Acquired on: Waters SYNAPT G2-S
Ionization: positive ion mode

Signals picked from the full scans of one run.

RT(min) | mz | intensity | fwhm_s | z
12.51 | 150.113 | 3.1e2 | 25 | -
12.51 | 902.731 | 2.9e2 | 10 | -
12.51 | 761.578 | 2.9e2 | 12 | -
12.51 | 570.462 | 2.7e2 | 7 | -
12.51 | 877.716 | 2.5e2 | 14 | -
12.51 | 804.614 | 2.2e2 | 7 | -
12.53 | 726.537 | 6.4e2 | 52 | -
12.53 | 814.589 | 6.2e2 | 63 | -
12.53 | 668.617 | 4.9e2 | 6 | -
12.53 | 495.442 | 3.6e2 | 29 | -
12.53 | 787.601 | 3.4e2 | 13 | -
12.53 | 777.625 | 2.8e2 | 18 | -
12.53 | 490.213 | 2.5e2 | 11 | -
12.53 | 853.671 | 2.5e2 | 7 | -
12.53 | 540.383 | 2.4e2 | 14 | -
12.53 | 613.056 | 2.2e2 | 7 | -
12.53 | 305.303 | 1.9e2 | 7 | -
12.55 | 780.591 | 9.9e2 | 18 | 2
12.55 | 898.786 | 6.1e2 | 17 | 1
12.55 | 577.442 | 5.5e2 | 26 | -
12.55 | 896.721 | 5.2e2 | 28 | -
12.55 | 703.491 | 5.0e2 | 6 | -
12.55 | 335.170 | 4.2e2 | 7 | -
12.55 | 850.778 | 4.1e2 | 24 | -
12.55 | 195.122 | 3.8e2 | 33 | -
12.55 | 325.212 | 3.5e2 | 17 | -
12.55 | 684.574 | 3.2e2 | 11 | -
12.55 | 621.454 | 2.9e2 | 15 | -
12.55 | 699.508 | 2.7e2 | 9 | -
12.55 | 856.698 | 2.6e2 | 9 | -
12.55 | 638.489 | 2.4e2 | 9 | -
12.57 | 874.784 | 5.8e2 | 42 | -
12.57 | 797.624 | 4.8e2 | 9 | -
12.57 | 846.754 | 4.4e2 | 41 | -
12.57 | 354.285 | 4.1e2 | 59 | -
12.57 | 705.545 | 3.9e2 | 31 | -
12.57 | 828.688 | 3.6e2 | 10 | -
12.57 | 728.599 | 3.6e2 | 36 | -
12.57 | 854.726 | 3.3e2 | 7 | -
12.57 | 788.577 | 3.0e2 | 12 | -
